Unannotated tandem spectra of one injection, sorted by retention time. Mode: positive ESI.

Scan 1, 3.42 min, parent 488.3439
Mass | abundance
89.057 | 32
101.058 | 24
103.039 | 50
103.079 | 22
133.087 | 100
177.114 | 29
190.120 | 21
193.049 | 20
237.077 | 20
471.323 | 68
472.297 | 20
480.792 | 29
486.247 | 23
488.339 | 75

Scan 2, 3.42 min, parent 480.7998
Mass | abundance
89.061 | 57
103.039 | 100
117.091 | 51
133.084 | 92
177.112 | 39
195.126 | 32
228.120 | 39
243.159 | 39
259.076 | 31
265.157 | 38
309.195 | 43
331.149 | 31
395.214 | 41
415.250 | 59

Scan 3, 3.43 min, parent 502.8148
Mass | abundance
89.059 | 68
131.070 | 19
133.085 | 100
134.085 | 9
177.113 | 45
199.122 | 9
221.136 | 28
243.151 | 13
265.166 | 18
353.225 | 10
485.296 | 9
494.313 | 13
501.262 | 13
502.817 | 17

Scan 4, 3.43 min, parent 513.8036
Mass | abundance
89.060 | 34
133.086 | 100
166.095 | 16
177.114 | 49
210.118 | 21
221.139 | 28
494.314 | 12
502.813 | 37
503.311 | 19
503.816 | 12
505.294 | 30
505.796 | 29
506.293 | 18
513.802 | 32

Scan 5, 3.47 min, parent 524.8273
Mass | abundance
89.060 | 57
113.064 | 12
133.086 | 100
177.112 | 30
221.141 | 11
243.155 | 12
287.170 | 13
309.188 | 8
333.064 | 11
353.211 | 13
375.200 | 11
522.251 | 11
523.281 | 12
524.823 | 14

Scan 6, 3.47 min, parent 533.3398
Mass | abundance
133.088 | 50
147.104 | 22
175.098 | 14
177.114 | 40
193.050 | 100
237.072 | 25
265.168 | 18
325.127 | 19
515.339 | 22
519.241 | 31
524.827 | 30
525.324 | 24
527.306 | 14
527.814 | 13

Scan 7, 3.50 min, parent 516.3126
Mass | abundance
117.093 | 35
133.085 | 100
134.087 | 29
177.122 | 37
199.121 | 27
221.135 | 27
237.075 | 31
239.150 | 31
243.146 | 26
267.183 | 39
276.155 | 34
279.176 | 32
333.069 | 40
397.238 | 30

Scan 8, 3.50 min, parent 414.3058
Mass | abundance
101.096 | 28
103.073 | 74
117.088 | 24
209.154 | 20
223.105 | 23
228.119 | 31
277.159 | 22
333.163 | 28
353.200 | 27
361.918 | 26
380.255 | 27
397.268 | 100
397.296 | 78
398.278 | 65

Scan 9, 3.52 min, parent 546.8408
Mass | abundance
89.060 | 76
103.040 | 15
133.087 | 70
134.092 | 15
177.114 | 100
188.100 | 18
221.133 | 22
237.077 | 27
295.693 | 15
309.181 | 14
327.203 | 19
353.215 | 19
529.329 | 18
546.841 | 20

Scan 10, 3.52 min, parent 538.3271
Mass | abundance
89.058 | 31
102.070 | 9
103.042 | 12
124.080 | 13
133.086 | 100
177.110 | 46
193.049 | 25
199.129 | 22
265.166 | 13
281.096 | 9
333.061 | 14
335.151 | 8
355.226 | 8
519.229 | 10

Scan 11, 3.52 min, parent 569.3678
Mass | abundance
89.058 | 56
102.069 | 26
117.092 | 26
131.071 | 30
133.085 | 100
177.110 | 72
201.119 | 28
265.161 | 26
296.189 | 30
309.196 | 22
560.348 | 33
566.353 | 28
567.287 | 35
567.805 | 29

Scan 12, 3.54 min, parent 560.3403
Mass | abundance
89.058 | 38
131.068 | 20
133.086 | 100
134.092 | 19
147.068 | 16
177.115 | 71
193.046 | 20
199.121 | 63
212.130 | 15
221.137 | 23
228.118 | 17
266.170 | 22
353.223 | 15
529.317 | 19

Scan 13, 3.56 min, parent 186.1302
Mass | abundance
107.048 | 9
107.084 | 4
127.095 | 10
135.821 | 7
143.953 | 5
144.993 | 12
145.105 | 21
161.966 | 11
163.116 | 64
164.121 | 13
167.092 | 10
168.136 | 9
181.129 | 7
186.131 | 100

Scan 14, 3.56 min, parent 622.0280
Mass | abundance
133.085 | 5
208.964 | 4
351.955 | 4
393.976 | 10
457.777 | 5
475.996 | 4
478.059 | 5
485.142 | 4
540.002 | 7
572.950 | 5
594.338 | 4
603.403 | 5
620.424 | 15
622.032 | 100

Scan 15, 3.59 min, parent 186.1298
Mass | abundance
127.095 | 68
130.086 | 29
141.957 | 21
145.141 | 15
145.934 | 43
163.075 | 20
163.116 | 100
163.152 | 32
164.122 | 37
169.123 | 22

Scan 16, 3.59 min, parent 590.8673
Mass | abundance
87.043 | 16
89.062 | 38
133.085 | 100
177.117 | 23
199.134 | 18
237.081 | 20
265.166 | 30
287.185 | 33
347.157 | 16
392.954 | 17
572.974 | 16
588.354 | 24
589.313 | 31
590.865 | 37

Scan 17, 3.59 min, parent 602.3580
Mass | abundance
89.060 | 31
133.087 | 100
133.118 | 17
134.092 | 21
175.095 | 21
177.111 | 49
191.128 | 17
219.120 | 19
243.147 | 22
265.177 | 21
283.151 | 18
530.336 | 21
599.250 | 35
599.382 | 26

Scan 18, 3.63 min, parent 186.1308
Mass | abundance
103.057 | 9
127.091 | 10
145.103 | 99
146.105 | 13
163.114 | 100
181.122 | 12
186.127 | 95

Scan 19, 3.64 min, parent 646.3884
Mass | abundance
89.061 | 28
133.086 | 85
173.116 | 17
177.110 | 100
209.027 | 17
265.159 | 28
320.182 | 16
406.223 | 16
627.394 | 18
635.396 | 27
643.254 | 19
643.907 | 52
644.008 | 20
646.386 | 46

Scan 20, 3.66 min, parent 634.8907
Mass | abundance
89.056 | 59
103.037 | 61
132.071 | 41
133.084 | 100
146.092 | 50
147.065 | 75
161.968 | 41
177.114 | 40
201.108 | 42
241.145 | 42
307.175 | 50
384.244 | 39
497.077 | 59
575.270 | 42

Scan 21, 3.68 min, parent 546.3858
Mass | abundance
103.073 | 11
133.085 | 30
134.088 | 7
161.113 | 7
191.127 | 14
205.148 | 13
206.101 | 8
249.168 | 14
326.188 | 8
340.115 | 8
529.361 | 55
530.362 | 27
544.375 | 27
546.386 | 100

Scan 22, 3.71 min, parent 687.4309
Mass | abundance
117.017 | 34
134.096 | 32
197.108 | 32
219.123 | 39
226.102 | 31
285.987 | 29
294.109 | 31
298.175 | 32
323.112 | 30
440.328 | 38
465.035 | 27
601.285 | 32
656.204 | 52
687.430 | 100

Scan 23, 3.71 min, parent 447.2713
Mass | abundance
133.084 | 100
150.028 | 32
166.121 | 37
167.107 | 43
177.113 | 58
178.109 | 26
199.125 | 59
211.045 | 32
221.134 | 32
259.019 | 31
298.153 | 32
363.199 | 38
376.202 | 29
394.213 | 30

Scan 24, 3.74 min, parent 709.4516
Mass | abundance
87.044 | 42
103.040 | 52
133.084 | 67
177.116 | 100
193.046 | 68
325.129 | 43
377.216 | 44
438.283 | 47
469.993 | 43
616.583 | 52
651.325 | 66
677.738 | 59
680.469 | 75
701.436 | 46

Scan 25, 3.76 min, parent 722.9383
Mass | abundance
133.087 | 73
147.106 | 25
177.112 | 100
193.051 | 28
235.113 | 36
261.082 | 22
299.206 | 27
307.181 | 26
357.054 | 26
388.257 | 30
397.017 | 26
423.076 | 22
473.255 | 23
721.376 | 26

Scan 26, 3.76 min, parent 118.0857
Mass | abundance
117.102 | 15
118.088 | 100
118.113 | 23

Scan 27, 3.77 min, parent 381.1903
Mass | abundance
101.062 | 15
115.074 | 13
173.099 | 17
189.084 | 19
191.106 | 100
209.120 | 26
215.104 | 17
261.113 | 25
272.169 | 21
280.136 | 15
305.171 | 13
317.178 | 14
345.173 | 41
381.186 | 13

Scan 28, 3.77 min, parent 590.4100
Mass | abundance
177.113 | 15
189.105 | 16
266.212 | 13
293.204 | 18
348.725 | 16
371.105 | 14
414.230 | 13
437.236 | 17
483.040 | 13
486.101 | 13
573.389 | 17
588.239 | 17
588.402 | 50
590.410 | 100

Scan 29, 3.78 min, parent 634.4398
Mass | abundance
103.079 | 9
133.087 | 15
166.053 | 9
212.157 | 10
228.082 | 8
319.218 | 8
412.110 | 8
468.165 | 10
516.052 | 8
617.414 | 15
632.242 | 9
632.424 | 9
632.495 | 10
634.434 | 100

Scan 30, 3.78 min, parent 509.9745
Mass | abundance
89.061 | 49
133.085 | 100
137.062 | 18
177.112 | 89
189.105 | 17
221.136 | 21
254.145 | 24
276.160 | 16
302.170 | 15
309.189 | 28
385.218 | 16
493.229 | 21
504.308 | 16
504.615 | 18

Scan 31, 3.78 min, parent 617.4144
Mass | abundance
87.052 | 52
131.068 | 40
133.088 | 100
147.098 | 49
163.073 | 68
290.108 | 38
367.073 | 55
369.240 | 48
382.264 | 46
434.355 | 45
502.322 | 52
505.083 | 40
614.435 | 55
615.478 | 38

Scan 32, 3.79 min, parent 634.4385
Mass | abundance
101.060 | 5
103.076 | 7
117.050 | 5
130.091 | 5
133.086 | 31
147.102 | 7
163.072 | 5
175.102 | 8
293.192 | 6
413.190 | 6
609.669 | 6
617.404 | 18
632.433 | 12
634.439 | 100

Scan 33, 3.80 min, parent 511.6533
Mass | abundance
89.060 | 33
124.082 | 22
133.086 | 100
177.113 | 66
193.037 | 18
205.088 | 18
215.132 | 31
221.131 | 42
239.154 | 20
243.150 | 20
267.125 | 22
309.188 | 34
497.301 | 31
504.296 | 18

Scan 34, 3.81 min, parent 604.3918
Mass | abundance
87.083 | 92
194.880 | 86
228.116 | 79
307.190 | 80
335.208 | 86
341.142 | 82
365.225 | 84
389.053 | 85
400.156 | 86
519.617 | 100
555.602 | 80
564.996 | 85
567.315 | 99
602.364 | 80

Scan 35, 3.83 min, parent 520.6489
Mass | abundance
89.059 | 100
133.064 | 26
133.088 | 85
134.087 | 44
177.112 | 74
221.138 | 51
228.122 | 60
229.119 | 24
241.154 | 27
243.169 | 22
283.145 | 22
309.193 | 28
313.833 | 32
505.161 | 22

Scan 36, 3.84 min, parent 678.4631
Mass | abundance
101.059 | 10
117.055 | 9
215.121 | 12
267.146 | 8
382.153 | 14
479.080 | 11
545.663 | 10
553.106 | 10
607.511 | 12
662.508 | 9
665.373 | 10
675.363 | 8
676.449 | 8
678.459 | 100

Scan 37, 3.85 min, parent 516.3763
Mass | abundance
89.060 | 58
99.985 | 35
102.070 | 50
127.153 | 36
131.070 | 59
133.087 | 43
207.136 | 37
222.107 | 43
365.255 | 39
436.335 | 35
441.297 | 47
499.336 | 83
499.362 | 100
514.362 | 79

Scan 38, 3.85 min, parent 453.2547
Mass | abundance
89.060 | 18
103.089 | 16
109.108 | 20
133.087 | 45
147.116 | 15
149.021 | 22
193.048 | 100
194.046 | 13
208.088 | 17
228.114 | 18
237.079 | 29
356.226 | 17
379.258 | 13
447.223 | 27

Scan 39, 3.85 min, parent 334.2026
Mass | abundance
133.027 | 57
139.066 | 50
147.081 | 44
160.117 | 56
182.089 | 62
192.109 | 55
227.114 | 53
247.166 | 55
270.029 | 43
287.209 | 44
293.183 | 46
303.214 | 45
315.208 | 61
334.206 | 100

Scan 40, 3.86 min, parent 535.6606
Mass | abundance
89.060 | 89
133.086 | 100
151.067 | 26
155.097 | 22
175.097 | 33
177.110 | 39
178.118 | 25
221.137 | 38
228.118 | 22
281.217 | 22
333.998 | 22
397.237 | 22
464.286 | 24
469.351 | 23

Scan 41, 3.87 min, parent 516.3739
Mass | abundance
89.059 | 13
101.060 | 24
103.071 | 26
133.093 | 16
177.112 | 20
219.166 | 14
225.134 | 16
239.149 | 18
295.026 | 15
317.111 | 20
321.227 | 14
499.338 | 50
501.348 | 15
516.381 | 100

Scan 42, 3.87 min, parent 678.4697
Mass | abundance
110.074 | 22
175.102 | 21
185.169 | 21
228.131 | 21
288.216 | 24
292.066 | 24
292.161 | 32
369.099 | 31
387.166 | 38
404.021 | 33
421.155 | 20
460.211 | 27
508.317 | 23
678.460 | 100

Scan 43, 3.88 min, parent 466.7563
Mass | abundance
110.039 | 17
160.110 | 14
165.087 | 18
169.124 | 16
193.047 | 100
237.068 | 14
251.084 | 26
277.142 | 13
281.108 | 22
372.205 | 14
379.171 | 13
391.171 | 14
410.997 | 13
465.189 | 14

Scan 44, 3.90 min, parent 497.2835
Mass | abundance
133.087 | 27
147.102 | 24
149.028 | 35
193.049 | 100
194.058 | 20
205.151 | 15
237.076 | 23
238.079 | 35
360.732 | 14
395.225 | 18
422.904 | 18
469.242 | 21
479.772 | 20
497.281 | 17

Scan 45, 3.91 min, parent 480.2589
Mass | abundance
89.060 | 25
103.074 | 46
133.085 | 59
175.098 | 25
193.051 | 100
219.098 | 25
221.135 | 37
228.146 | 24
229.000 | 28
237.079 | 30
267.112 | 24
442.714 | 29
443.216 | 30
478.186 | 33

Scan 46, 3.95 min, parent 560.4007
Mass | abundance
133.092 | 19
147.103 | 15
177.105 | 16
360.719 | 16
366.263 | 19
379.154 | 15
486.079 | 16
511.119 | 17
518.504 | 16
521.046 | 15
543.381 | 77
557.360 | 22
558.368 | 22
560.401 | 100

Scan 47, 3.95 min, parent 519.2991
Mass | abundance
133.091 | 44
147.104 | 24
149.022 | 35
183.104 | 28
188.104 | 23
193.049 | 100
194.068 | 25
237.070 | 55
246.164 | 27
281.102 | 30
295.696 | 23
307.176 | 22
451.260 | 23
510.776 | 23

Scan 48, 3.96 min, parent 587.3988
Mass | abundance
147.103 | 51
161.117 | 39
177.134 | 44
199.143 | 39
219.160 | 41
235.122 | 37
249.169 | 100
271.061 | 36
307.212 | 38
332.181 | 37
490.955 | 47
566.559 | 37
585.323 | 43
587.391 | 50

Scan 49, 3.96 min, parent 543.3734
Mass | abundance
145.051 | 8
193.050 | 100
194.051 | 18
237.077 | 31
238.078 | 17
249.171 | 11
253.080 | 11
343.185 | 9
350.174 | 8
372.192 | 8
429.197 | 9
510.000 | 9
523.798 | 10
532.782 | 9

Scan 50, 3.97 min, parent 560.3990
Mass | abundance
101.060 | 17
133.084 | 21
149.061 | 17
166.087 | 18
177.107 | 23
193.052 | 29
194.074 | 18
237.075 | 17
264.186 | 20
373.220 | 19
543.367 | 18
557.312 | 25
558.391 | 40
560.403 | 100

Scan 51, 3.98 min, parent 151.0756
Mass | abundance
91.055 | 13
107.084 | 29
119.087 | 31
133.064 | 5
151.073 | 100

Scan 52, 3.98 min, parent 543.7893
Mass | abundance
133.085 | 25
147.105 | 12
177.112 | 24
193.048 | 100
193.107 | 12
221.139 | 11
237.078 | 16
243.153 | 12
339.166 | 11
339.258 | 15
353.211 | 11
369.157 | 27
533.289 | 17
542.009 | 17

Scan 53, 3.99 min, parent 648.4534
Mass | abundance
89.059 | 23
147.101 | 11
162.107 | 11
182.121 | 9
205.147 | 14
305.161 | 10
318.211 | 10
373.206 | 11
493.172 | 10
627.331 | 10
631.413 | 25
632.435 | 14
646.727 | 12
648.451 | 100

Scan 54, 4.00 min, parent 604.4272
Mass | abundance
177.118 | 22
191.051 | 21
309.207 | 22
310.193 | 15
311.213 | 14
367.147 | 17
370.154 | 15
399.085 | 16
492.580 | 14
515.258 | 15
586.201 | 15
587.388 | 17
602.391 | 24
604.428 | 100

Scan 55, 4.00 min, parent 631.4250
Mass | abundance
89.061 | 33
103.070 | 27
133.082 | 24
147.099 | 100
161.115 | 30
177.111 | 34
231.138 | 29
249.167 | 23
374.285 | 26
423.311 | 28
440.123 | 25
601.354 | 30
613.425 | 32
631.430 | 49

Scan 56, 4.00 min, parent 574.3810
Mass | abundance
177.110 | 15
193.049 | 100
193.078 | 14
210.104 | 15
221.141 | 19
240.109 | 15
263.153 | 14
289.163 | 22
312.162 | 14
326.162 | 18
351.228 | 14
545.503 | 22
557.346 | 27
574.388 | 58

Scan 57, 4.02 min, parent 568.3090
Mass | abundance
89.061 | 65
150.028 | 27
177.118 | 77
187.054 | 34
193.047 | 100
194.051 | 46
237.068 | 39
252.165 | 29
281.102 | 43
365.253 | 32
460.234 | 35
539.201 | 27
561.797 | 35
565.292 | 30

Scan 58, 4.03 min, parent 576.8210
Mass | abundance
89.058 | 22
127.090 | 37
147.069 | 29
172.106 | 22
175.096 | 39
193.050 | 100
226.098 | 25
241.137 | 28
272.149 | 22
369.151 | 41
557.369 | 30
574.377 | 72
575.266 | 33
576.826 | 32

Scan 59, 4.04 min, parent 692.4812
Mass | abundance
89.061 | 13
103.039 | 21
103.076 | 20
133.083 | 27
147.098 | 17
186.131 | 10
191.124 | 17
197.160 | 10
229.159 | 10
636.306 | 10
675.441 | 33
676.455 | 11
690.468 | 27
692.480 | 100

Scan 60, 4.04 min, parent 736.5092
Mass | abundance
103.075 | 17
129.092 | 18
177.111 | 14
180.098 | 14
191.130 | 16
234.111 | 15
404.170 | 16
472.301 | 15
613.281 | 15
694.716 | 17
729.399 | 15
733.759 | 14
734.069 | 23
736.510 | 100

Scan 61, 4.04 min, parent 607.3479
Mass | abundance
133.085 | 16
174.060 | 20
193.052 | 100
237.075 | 32
275.167 | 15
283.172 | 17
301.117 | 15
416.219 | 17
426.157 | 18
438.209 | 16
557.261 | 19
599.332 | 15
605.419 | 19
607.352 | 88

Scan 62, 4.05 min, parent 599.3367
Mass | abundance
87.043 | 40
133.088 | 59
177.115 | 57
193.050 | 100
201.116 | 49
237.076 | 58
265.163 | 51
293.211 | 53
479.305 | 42
548.816 | 40
572.335 | 45
579.347 | 57
596.363 | 92
596.419 | 50

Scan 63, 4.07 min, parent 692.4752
Mass | abundance
103.074 | 17
133.082 | 25
147.098 | 20
203.079 | 23
234.908 | 16
235.156 | 19
273.109 | 16
291.181 | 16
302.200 | 18
308.215 | 17
375.183 | 17
675.445 | 28
690.458 | 28
692.481 | 100

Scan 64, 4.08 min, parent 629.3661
Mass | abundance
102.066 | 32
133.085 | 29
168.110 | 39
176.100 | 32
193.049 | 100
194.059 | 30
219.011 | 29
228.120 | 37
237.075 | 43
277.140 | 30
281.093 | 34
406.198 | 34
438.210 | 27
627.787 | 29

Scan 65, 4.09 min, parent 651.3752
Mass | abundance
89.052 | 28
121.029 | 34
129.092 | 29
189.127 | 34
193.046 | 100
203.132 | 30
219.066 | 33
237.073 | 83
278.215 | 28
281.099 | 63
448.214 | 32
648.461 | 31
649.419 | 30
649.456 | 41

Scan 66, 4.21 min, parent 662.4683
Mass | abundance
104.081 | 13
118.018 | 10
133.081 | 15
175.098 | 13
191.132 | 12
205.139 | 14
265.168 | 11
284.137 | 11
314.173 | 13
320.199 | 12
349.228 | 10
432.202 | 11
645.436 | 21
662.466 | 100

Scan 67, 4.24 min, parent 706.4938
Mass | abundance
89.061 | 14
101.058 | 13
133.088 | 23
135.099 | 13
147.102 | 18
179.115 | 13
221.137 | 13
243.152 | 19
345.178 | 16
366.280 | 14
377.185 | 12
462.126 | 13
468.303 | 14
706.497 | 100

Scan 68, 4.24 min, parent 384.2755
Mass | abundance
115.073 | 97
139.009 | 51
191.124 | 86
196.971 | 55
242.210 | 70
243.163 | 51
248.176 | 62
288.213 | 56
303.183 | 74
321.201 | 100
321.248 | 58
331.183 | 86
367.211 | 99
382.231 | 89

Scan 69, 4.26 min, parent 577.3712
Mass | abundance
87.045 | 3
177.111 | 4
193.045 | 6
237.074 | 4
241.140 | 12
270.131 | 3
323.194 | 4
341.207 | 17
342.213 | 5
359.220 | 100
360.224 | 24
361.229 | 4
380.868 | 3
400.242 | 6

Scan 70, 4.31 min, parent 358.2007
Mass | abundance
82.023 | 26
83.021 | 38
109.101 | 32
132.048 | 32
158.118 | 26
245.193 | 26
259.237 | 27
275.197 | 34
299.166 | 25
317.171 | 32
323.180 | 30
340.188 | 33
355.171 | 37
356.192 | 100

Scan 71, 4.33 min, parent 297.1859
Mass | abundance
155.084 | 15
158.105 | 14
173.161 | 16
177.124 | 16
195.118 | 30
198.108 | 19
240.238 | 15
251.177 | 14
252.150 | 14
253.194 | 20
262.188 | 21
280.224 | 22
282.153 | 15
297.189 | 100

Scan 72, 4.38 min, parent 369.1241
Mass | abundance
117.090 | 20
161.096 | 22
165.099 | 23
229.019 | 25
259.115 | 100
275.194 | 36
287.190 | 28
305.072 | 56
306.038 | 26
307.219 | 21
323.078 | 30
335.234 | 20
349.207 | 22
350.198 | 21

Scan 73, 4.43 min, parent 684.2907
Mass | abundance
133.087 | 13
177.117 | 12
193.054 | 14
257.815 | 11
353.234 | 15
355.188 | 21
385.088 | 43
395.219 | 12
400.178 | 11
667.250 | 39
668.255 | 20
681.442 | 100
682.439 | 46
684.285 | 21

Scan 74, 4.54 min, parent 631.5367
Mass | abundance
133.084 | 2
177.113 | 3
193.047 | 5
226.217 | 52
227.217 | 9
253.140 | 2
270.244 | 3
287.269 | 100
287.327 | 3
288.276 | 15
289.277 | 2
345.276 | 16
367.254 | 3
413.155 | 2

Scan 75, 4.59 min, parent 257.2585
Mass | abundance
105.071 | 10
113.962 | 10
211.147 | 13
217.149 | 7
226.217 | 100
227.217 | 18
240.235 | 59
240.266 | 8
241.140 | 5
241.233 | 8
246.991 | 8
257.262 | 88

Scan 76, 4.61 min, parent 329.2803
Mass | abundance
112.079 | 6
130.094 | 7
218.120 | 7
226.217 | 9
227.217 | 14
251.173 | 6
263.203 | 6
266.242 | 12
267.243 | 6
272.165 | 7
275.199 | 6
285.184 | 10
311.269 | 14
329.279 | 100

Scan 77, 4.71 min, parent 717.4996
Mass | abundance
226.218 | 48
287.271 | 18
297.252 | 31
309.253 | 24
315.263 | 26
316.270 | 13
319.236 | 18
337.247 | 18
338.246 | 12
341.244 | 18
359.256 | 100
360.254 | 12
381.237 | 41
382.243 | 15

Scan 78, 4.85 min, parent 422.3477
Mass | abundance
133.083 | 6
165.127 | 8
177.126 | 8
237.148 | 9
248.186 | 6
277.221 | 6
316.283 | 9
317.214 | 7
357.172 | 6
369.164 | 7
419.775 | 7
420.267 | 6
420.296 | 10
422.345 | 100

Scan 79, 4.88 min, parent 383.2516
Mass | abundance
158.043 | 42
159.089 | 7
207.132 | 7
226.212 | 24
229.122 | 8
277.219 | 11
285.186 | 11
294.228 | 8
321.253 | 10
324.238 | 33
337.096 | 10
357.707 | 8
359.071 | 10
383.251 | 100

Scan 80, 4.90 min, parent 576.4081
Mass | abundance
193.050 | 20
287.156 | 18
365.453 | 16
375.218 | 16
400.296 | 24
407.211 | 22
408.225 | 81
427.021 | 12
488.359 | 13
540.266 | 19
557.297 | 15
574.291 | 17
574.389 | 17
576.408 | 100

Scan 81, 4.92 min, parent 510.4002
Mass | abundance
103.067 | 10
109.099 | 13
177.110 | 13
238.142 | 12
264.178 | 10
299.192 | 15
348.767 | 12
378.826 | 12
415.253 | 11
456.141 | 13
467.223 | 10
469.481 | 12
508.352 | 10
510.401 | 100

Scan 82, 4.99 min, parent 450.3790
Mass | abundance
103.076 | 12
107.086 | 9
149.128 | 8
187.143 | 12
201.161 | 11
212.236 | 28
213.238 | 9
215.177 | 10
219.170 | 11
245.191 | 9
247.169 | 8
407.331 | 18
435.317 | 11
450.377 | 100

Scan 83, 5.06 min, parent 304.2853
Mass | abundance
93.066 | 6
105.070 | 8
122.082 | 6
165.124 | 6
166.142 | 8
239.137 | 7
241.187 | 9
256.264 | 29
257.193 | 5
258.265 | 5
259.206 | 14
285.182 | 9
289.274 | 9
304.282 | 100

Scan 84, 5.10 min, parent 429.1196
Mass | abundance
136.922 | 19
173.121 | 9
219.068 | 19
224.142 | 10
237.076 | 9
341.132 | 19
360.153 | 9
366.303 | 8
382.143 | 10
383.258 | 10
384.133 | 10
385.093 | 35
427.052 | 8
429.115 | 100

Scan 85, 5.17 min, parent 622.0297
Mass | abundance
177.109 | 8
183.167 | 6
191.131 | 6
207.964 | 7
278.189 | 6
290.946 | 8
311.948 | 9
334.964 | 6
433.977 | 7
477.979 | 8
479.180 | 7
540.011 | 12
619.409 | 9
622.034 | 100

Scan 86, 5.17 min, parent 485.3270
Mass | abundance
117.067 | 8
133.085 | 11
153.133 | 12
165.130 | 10
175.141 | 7
228.119 | 8
292.203 | 10
313.025 | 8
355.257 | 10
451.288 | 13
455.312 | 14
464.083 | 8
483.265 | 7
485.325 | 100

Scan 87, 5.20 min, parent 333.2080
Mass | abundance
91.056 | 25
109.099 | 31
175.147 | 40
183.105 | 24
188.124 | 25
195.141 | 31
212.151 | 27
221.123 | 29
269.189 | 34
271.205 | 71
287.201 | 70
289.221 | 42
291.164 | 30
333.211 | 100

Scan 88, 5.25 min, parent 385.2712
Mass | abundance
126.077 | 3
175.107 | 10
185.093 | 100
186.094 | 11
203.103 | 31
204.108 | 3
385.270 | 12

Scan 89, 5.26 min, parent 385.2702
Mass | abundance
175.108 | 5
185.092 | 100
186.097 | 12
203.103 | 32
204.104 | 2
385.271 | 22

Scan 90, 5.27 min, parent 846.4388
Mass | abundance
191.070 | 14
243.148 | 16
297.106 | 15
357.203 | 16
359.222 | 41
515.374 | 19
568.286 | 39
581.276 | 15
625.292 | 22
697.931 | 14
713.374 | 21
714.364 | 15
791.496 | 15
807.997 | 100

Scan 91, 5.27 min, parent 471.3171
Mass | abundance
97.065 | 52
103.075 | 100
133.085 | 70
159.118 | 98
175.101 | 57
203.185 | 64
205.148 | 73
354.242 | 60
407.332 | 74
419.333 | 51
425.332 | 51
435.320 | 64
454.345 | 82
471.312 | 61

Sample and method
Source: Homo sapiens
MS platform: maXis
Preparation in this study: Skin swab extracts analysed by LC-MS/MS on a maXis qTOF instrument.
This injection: material: skin swab extract
Dataset: skin swabs
